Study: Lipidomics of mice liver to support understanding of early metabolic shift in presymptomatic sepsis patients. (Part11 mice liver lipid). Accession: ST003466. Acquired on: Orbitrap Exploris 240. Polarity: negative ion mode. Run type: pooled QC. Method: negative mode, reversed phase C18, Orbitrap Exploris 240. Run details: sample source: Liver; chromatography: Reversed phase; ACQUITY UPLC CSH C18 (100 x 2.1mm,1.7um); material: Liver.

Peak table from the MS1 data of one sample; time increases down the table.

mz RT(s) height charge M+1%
289.906 39 3.3e5 - -
355.047 39 3.0e5 - -
375.932 39 2.2e5 1 19
365.903 39 2.2e5 1 20
247.963 39 2.1e5 - -
325.017 39 2.0e5 1 19
291.903 39 2.0e5 - -
309.963 39 1.9e5 - -
384.000 39 1.8e5 - -
253.015 39 1.7e5 - -
291.070 40 1.0e6 1 14
319.080 40 4.9e5 - -
329.085 40 3.3e5 - -
461.019 41 1.6e5 1 30
490.993 41 3.7e5 1 46
533.312 41 2.8e5 1 25
403.946 42 1.1e6 1 26
300.963 42 6.8e5 - -
302.961 42 5.3e5 - -
413.974 42 4.2e5 1 27
323.969 43 2.4e5 - -
298.047 44 5.5e5 - -
299.044 44 3.8e5 - -
351.034 44 3.7e5 - -
420.250 44 3.5e5 - -
374.244 44 3.1e5 - -
574.038 44 2.5e5 - -
418.894 44 1.9e5 - -
405.011 45 1.4e6 1 21
203.087 45 6.2e5 - -
226.007 45 4.9e5 - -
227.005 45 4.1e5 - -
315.058 45 4.0e5 - -
433.964 45 3.6e5 1 31
297.107 45 3.6e5 - -
529.166 45 3.0e5 - -
203.074 45 2.9e5 - -
201.071 45 2.7e5 - -
353.013 45 2.4e5 - -
339.056 45 2.4e5 - -
538.062 45 2.3e5 - -
456.991 45 2.1e5 - -
384.949 45 2.1e5 - -
310.870 45 2.0e5 - -
375.024 45 1.7e5 - -
486.882 45 1.6e5 - -
576.038 45 1.6e5 - -
328.956 45 1.6e5 - -
353.031 45 1.5e5 - -
638.833 45 1.5e5 - -
225.025 45 1.3e6 - -
399.035 45 8.0e5 1 27
240.058 45 6.9e5 - -
327.034 45 6.9e5 1 17
241.057 45 4.8e5 - -
434.872 45 4.1e5 - -
338.984 45 2.5e5 - -
400.944 45 2.0e5 - -
381.986 45 1.9e5 - -
398.038 45 1.8e5 - -
248.900 45 1.7e5 - -
579.082 45 1.7e5 - -
378.857 45 1.7e5 - -
447.058 45 1.6e5 - -
371.041 46 4.9e5 1 22
423.936 46 4.5e5 1 30
608.036 46 3.1e5 1 61
449.951 46 3.0e5 - -
265.148 46 2.8e5 - -
396.959 46 2.3e5 - -
423.016 46 2.1e5 - -
377.947 46 1.9e5 - -
439.922 46 1.6e5 - -
369.080 46 1.5e5 - -
363.924 47 1.1e6 1 23
414.995 47 5.2e5 - -
297.153 47 1.9e5 - -
371.957 47 1.9e5 - -
367.918 47 1.8e5 - -
386.930 47 1.6e5 - -
368.006 47 1.4e5 - -
444.988 47 3.1e5 - -
549.090 48 9.0e5 1 30
451.016 49 1.1e6 1 23
624.049 49 5.4e5 1 59
578.043 49 5.2e5 - -
616.018 49 5.0e5 - -
367.987 49 3.2e5 1 27
565.012 49 2.9e5 - -
568.014 49 2.5e5 1 50
445.041 49 2.2e5 - -
469.022 49 2.1e5 - -
429.988 49 1.7e5 - -
459.912 49 1.5e5 1 37
357.958 49 1.4e5 - -
409.930 49 7.8e5 1 22
614.020 49 7.6e5 - -
415.086 49 6.4e5 1 30
419.959 49 5.9e5 1 22
371.066 49 5.8e5 1 32
399.901 49 3.6e5 1 29
285.065 49 3.4e5 - -
417.046 49 3.2e5 1 25
605.989 49 2.1e5 - -
283.066 49 1.6e5 - -
414.011 49 1.5e5 - -
461.001 51 9.7e5 1 27
414.995 51 8.8e5 1 25
477.964 51 5.3e5 1 42
487.993 51 2.7e5 - -
325.997 51 2.0e5 - -
535.019 51 4.3e5 - -
666.059 51 1.5e5 - -
299.026 52 1.5e6 - -
311.169 52 4.6e5 1 22
623.108 52 2.4e5 - -
294.885 52 2.3e5 - -
619.288 52 1.7e5 - -
425.053 52 1.7e5 - -
479.030 53 1.1e6 1 26
396.001 53 1.0e6 1 37
651.122 53 9.6e5 1 47
297.047 53 9.5e5 - -
473.054 53 7.7e5 1 34
697.127 53 6.9e5 1 57
401.052 53 5.2e5 1 21
497.954 53 5.0e5 1 27
445.059 53 3.5e5 - -
442.025 53 3.2e5 1 35
445.976 53 3.2e5 1 25
507.983 53 3.1e5 1 27
433.042 53 3.1e5 - -
300.026 53 3.0e5 - -
298.047 53 2.6e5 - -
451.966 53 2.6e5 1 27
472.057 53 2.2e5 - -
301.023 53 2.1e5 - -
632.817 53 1.7e5 - -
716.052 53 1.7e5 - -
456.005 53 1.6e5 - -
388.155 53 5.5e5 1 25
497.034 53 4.3e5 - -
441.937 53 4.0e5 1 23
470.978 53 3.7e5 1 37
460.950 53 2.8e5 1 37
209.013 54 8.5e5 - -
321.904 54 1.6e5 - -
433.956 55 4.2e5 1 27
423.928 55 1.8e5 1 26
562.315 56 2.5e5 1 30
473.073 56 1.7e5 - -
219.845 57 2.1e5 - -
325.184 58 3.0e5 1 22
225.025 58 1.7e5 - -
535.019 58 3.6e5 - -
224.027 58 2.0e5 - -
533.058 59 1.2e6 1 46
742.288 59 6.8e5 1 43
680.318 59 6.5e5 1 43
810.275 59 3.9e5 1 31
519.006 59 3.8e5 1 39
562.012 59 3.7e5 1 28
602.302 59 2.3e5 1 31
552.309 59 1.8e5 - -
748.304 59 1.8e5 - -
497.910 59 1.7e5 - -
872.246 59 1.7e5 - -
553.981 59 1.5e5 1 36
401.052 60 4.0e5 1 24
507.939 60 4.0e5 1 42
680.075 60 3.7e5 1 49
551.983 60 2.8e5 - -
517.968 60 2.5e5 - -
664.293 60 2.2e5 - -
306.937 60 1.6e5 - -
359.084 60 6.6e5 1 27
479.029 60 5.3e5 1 31
349.055 60 2.0e5 - -
445.060 60 2.0e5 - -
489.049 61 4.6e5 - -
654.236 62 6.4e5 - -
565.012 62 6.1e5 1 46
475.053 62 5.2e5 - -
592.266 62 4.8e5 - -
722.223 62 3.1e5 - -
640.247 62 2.1e5 - -
523.970 62 1.3e6 1 30
515.937 62 7.5e5 - -
513.940 62 7.5e5 - -
718.288 62 5.3e5 1 28
555.026 62 5.1e5 - -
533.998 62 5.0e5 - -
477.050 62 4.9e5 - -
656.318 62 4.4e5 - -
786.275 62 2.9e5 - -
479.047 62 2.8e5 - -
833.074 63 5.9e5 - -
834.069 63 5.2e5 - -
694.288 64 8.7e5 1 29
475.071 64 7.8e5 1 39
203.087 64 7.4e5 - -
801.138 64 5.8e5 1 54
423.074 64 5.7e5 - -
516.024 64 5.5e5 1 38
538.315 64 3.9e5 1 31
387.097 64 3.0e5 - -
203.074 64 2.8e5 - -
700.306 64 2.5e5 - -
616.292 64 2.4e5 - -
595.096 64 2.4e5 - -
201.071 64 1.9e5 - -
487.021 64 1.9e5 - -
892.232 64 1.7e5 - -
560.982 64 1.4e5 - -
470.020 64 1.1e6 1 43
582.002 64 9.4e5 1 39
547.073 64 9.4e5 1 41
632.318 64 9.1e5 1 31
519.078 64 4.8e5 1 42
546.075 64 3.7e5 - -
762.276 64 3.7e5 1 47
530.024 64 3.5e5 - -
504.309 64 2.6e5 - -
554.302 64 2.6e5 - -
425.070 64 2.5e5 - -
501.051 64 2.4e5 - -
659.027 64 1.8e5 - -
624.048 64 1.6e5 - -
227.493 64 1.5e5 - -
571.973 65 8.4e5 1 43
832.110 65 5.1e5 1 28
630.235 65 4.9e5 1 29
864.089 65 4.2e5 1 74
571.053 65 4.2e5 1 32
568.265 65 3.3e5 - -
339.200 65 2.7e5 - -
544.997 65 2.4e5 - -
450.262 65 2.1e5 - -
713.300 65 1.6e5 - -
419.050 66 7.9e5 - -
515.957 66 3.9e5 - -
534.968 66 1.7e5 - -
516.044 66 1.5e5 - -
535.019 66 1.2e6 1 33
526.293 67 2.1e5 1 38
606.236 67 1.7e5 - -
551.983 68 3.1e5 1 52
355.028 68 2.5e5 - -
609.038 69 1.4e6 1 43
581.043 69 2.0e5 1 44
590.346 70 7.7e5 1 31
565.031 72 2.3e5 1 30
298.047 72 1.5e5 - -
297.047 72 6.0e5 - -
607.077 74 6.1e5 1 52
626.002 74 1.8e5 1 48
489.051 75 1.4e6 1 36
507.975 75 2.3e5 1 30
283.031 75 1.6e5 - -
221.842 75 1.7e5 - -
219.845 77 2.9e5 - -
473.282 77 1.8e5 1 31
573.390 79 2.3e5 - -
228.960 80 2.1e5 - -
254.957 80 1.8e5 - -
591.955 80 1.6e5 - -
256.955 80 1.5e6 - -
551.983 80 1.2e6 1 46
670.288 80 9.7e5 1 28
463.095 80 9.7e5 - -
562.012 80 7.7e5 - -
493.242 80 7.0e5 1 30
551.069 80 5.9e5 1 25
587.960 80 5.5e5 1 39
417.135 80 5.4e5 1 29
509.100 80 4.9e5 - -
738.275 80 4.7e5 1 36
480.309 80 4.1e5 1 46
530.302 80 3.6e5 1 26
563.068 80 3.3e5 1 41
507.061 80 2.9e5 - -
676.305 80 2.8e5 - -
597.988 80 2.7e5 1 43
204.974 80 2.7e5 - -
1035.662 80 2.4e5 1 58
656.299 80 2.2e5 - -
523.126 80 2.1e5 1 42
598.289 80 2.0e5 - -
271.007 80 2.0e5 - -
981.109 80 1.9e5 - -
593.025 80 1.9e5 1 42
806.262 80 1.8e5 1 35
653.082 80 1.7e5 1 41
800.246 80 1.7e5 - -
252.996 80 1.5e5 - -
868.232 80 1.5e5 - -
557.320 80 1.5e5 - -
564.010 80 1.5e5 - -
521.991 81 1.3e6 1 37
608.318 81 1.1e6 1 32
532.019 81 8.7e5 1 36
221.025 81 6.6e5 1 8
341.049 81 4.7e5 1 12
299.002 81 4.7e5 - -
346.018 81 3.2e5 1 19
592.292 81 2.9e5 1 28
511.962 82 3.9e5 1 38
553.047 82 2.7e5 - -
423.074 82 1.6e5 - -
475.071 82 1.5e5 - -
581.958 82 1.0e6 - -
583.955 82 5.6e5 - -
591.986 82 5.0e5 - -
656.021 83 5.5e5 1 44
298.047 83 4.6e5 - -
299.044 83 3.2e5 - -
226.007 83 2.6e5 - -
594.013 83 2.5e5 - -
601.007 83 1.9e5 - -
573.390 84 1.4e6 1 35
593.096 84 5.4e5 1 52
582.236 84 5.0e5 - -
592.041 84 4.8e5 - -
620.094 84 3.7e5 - -
561.040 84 3.6e5 - -
550.090 84 3.4e5 - -
669.114 84 2.3e5 - -
313.078 84 2.3e5 - -
679.048 84 2.2e5 - -
591.136 84 2.1e5 - -
227.005 84 2.1e5 - -
231.932 84 1.7e5 - -
581.061 85 1.4e6 1 40
507.121 85 1.4e6 1 43
621.092 85 1.4e6 1 46
1012.127 85 1.2e6 1 76
551.087 85 9.3e5 1 46
487.112 85 8.4e5 1 42
645.992 85 8.2e5 1 57
645.073 85 7.4e5 1 41
419.050 85 4.9e5 - -
433.103 85 4.6e5 - -
520.266 85 4.4e5 - -
203.074 85 3.3e5 - -
533.118 85 3.0e5 1 42
619.017 85 2.7e5 - -
650.223 85 2.6e5 - -
634.334 85 2.5e5 - -
621.957 85 2.5e5 - -
491.090 85 2.4e5 - -
227.495 85 2.1e5 - -
543.097 85 2.1e5 - -
696.304 85 1.9e5 - -
967.207 85 1.8e5 - -
863.353 85 1.8e5 - -
604.043 85 1.7e5 - -
623.000 85 1.5e5 - -
608.011 85 1.4e5 - -
580.062 85 1.4e6 - -
499.070 85 9.8e5 1 39
203.087 85 9.2e5 - -
590.041 85 9.0e5 - -
544.038 85 6.4e5 1 52
591.043 85 5.6e5 - -
445.084 85 4.5e5 1 41
526.091 85 3.7e5 1 48
575.070 85 2.6e5 - -
542.101 85 2.3e5 - -
434.103 85 2.3e5 - -
991.204 85 2.3e5 1 58
310.931 85 2.1e5 - -
541.099 85 2.0e5 - -
974.155 85 1.8e5 - -
387.097 85 1.7e5 - -
700.804 85 1.5e5 - -
549.091 86 8.2e5 - -
201.071 86 4.2e5 - -
508.876 86 2.5e5 - -
733.046 86 2.5e5 1 60
609.038 86 2.2e5 - -
583.985 86 2.1e5 - -
632.817 86 1.9e5 - -
592.101 86 1.6e5 - -
599.320 87 5.2e5 - -
493.070 87 2.9e5 - -
589.978 87 6.8e5 1 41
600.007 87 4.7e5 - -
608.987 87 3.2e5 1 52
595.096 87 1.5e5 - -
485.338 88 2.8e5 - -
623.954 88 2.7e5 - -
647.070 88 1.7e5 - -
608.252 89 3.4e5 1 35
546.282 89 2.7e5 1 29
678.978 89 2.1e5 - -
524.299 89 1.7e5 - -
676.239 89 1.5e5 1 34
505.064 89 1.5e5 - -
523.126 89 1.4e5 1 47
426.103 90 1.6e5 - -
